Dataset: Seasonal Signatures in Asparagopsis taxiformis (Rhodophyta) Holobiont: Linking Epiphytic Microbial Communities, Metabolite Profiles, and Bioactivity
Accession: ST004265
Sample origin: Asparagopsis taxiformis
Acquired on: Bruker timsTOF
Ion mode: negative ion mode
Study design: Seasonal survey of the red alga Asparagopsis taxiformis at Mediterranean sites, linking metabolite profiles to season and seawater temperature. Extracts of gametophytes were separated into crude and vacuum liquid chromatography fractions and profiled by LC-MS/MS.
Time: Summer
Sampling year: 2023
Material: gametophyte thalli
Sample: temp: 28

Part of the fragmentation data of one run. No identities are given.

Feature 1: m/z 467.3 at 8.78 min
389.3  60
390.2  4
390.3  19
407.3  100
408.3  22
409.3  5
465.3  6
467.2  5
467.3  19

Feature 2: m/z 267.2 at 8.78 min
267.2  100

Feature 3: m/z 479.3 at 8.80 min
126.9  2
390.3  2
409.3  2
477.3  2
477.3  2
477.4  3
479.3  100

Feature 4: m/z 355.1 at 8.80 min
126.9  65
355.1  100

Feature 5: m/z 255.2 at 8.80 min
255.2  100

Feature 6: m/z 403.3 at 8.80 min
356.1  20
403.3  100

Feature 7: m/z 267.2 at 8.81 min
267.2  100

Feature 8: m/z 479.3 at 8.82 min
340.3  1
477.4  1
479.3  100

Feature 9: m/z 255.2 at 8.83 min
255.2  100

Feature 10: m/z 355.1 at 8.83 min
126.9  52
177.1  15
340.2  19
355.1  100

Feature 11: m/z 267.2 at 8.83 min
267.2  100

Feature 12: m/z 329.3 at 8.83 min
235.7  4
269.2  5
311.3  11
313.3  4
314.3  7
329.3  100

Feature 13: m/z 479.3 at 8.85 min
477.4  3
479.3  100
479.4  1

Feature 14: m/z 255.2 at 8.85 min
254.2  8
255.2  100

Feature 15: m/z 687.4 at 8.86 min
126.9  30
149.1  45
167.1  89
168.1  30
253.1  38
255.2  100
256.2  26
403.2  44
559.4  71
641.4  50

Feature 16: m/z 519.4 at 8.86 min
473.4  100

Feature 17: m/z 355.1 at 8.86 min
126.9  100
205.3  15
340.2  12
353.3  12
355.1  68

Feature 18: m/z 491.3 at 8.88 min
255.2  3
491.3  2
491.3  100

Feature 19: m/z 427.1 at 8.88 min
126.9  100
427.1  58

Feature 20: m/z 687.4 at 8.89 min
123.0  16
126.9  34
149.1  52
167.1  100
168.1  22
253.1  56
255.2  71
403.2  27
491.3  32
559.4  37
595.4  25
641.4  24
642.4  22
687.3  25

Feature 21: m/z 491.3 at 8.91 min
447.4  2
491.3  100

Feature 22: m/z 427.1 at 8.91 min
126.9  100
365.2  6
366.2  5
427.1  85
427.1  10

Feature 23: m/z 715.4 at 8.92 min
126.9  7
137.1  17
181.1  100
182.1  9
235.1  7
253.1  23
255.2  39
256.2  10
417.2  30
491.3  13
492.3  11
655.4  18
656.4  12
675.6  8

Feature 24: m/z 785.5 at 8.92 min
126.9  12
126.9  17
694.3  11
785.5  100

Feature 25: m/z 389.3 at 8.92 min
345.1  100

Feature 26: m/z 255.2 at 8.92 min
237.2  2
255.2  2
255.2  100

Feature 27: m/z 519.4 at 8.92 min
473.4  100

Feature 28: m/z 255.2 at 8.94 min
237.2  1
255.2  100

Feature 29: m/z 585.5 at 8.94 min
255.2  100
256.2  16

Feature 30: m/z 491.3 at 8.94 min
491.3  100
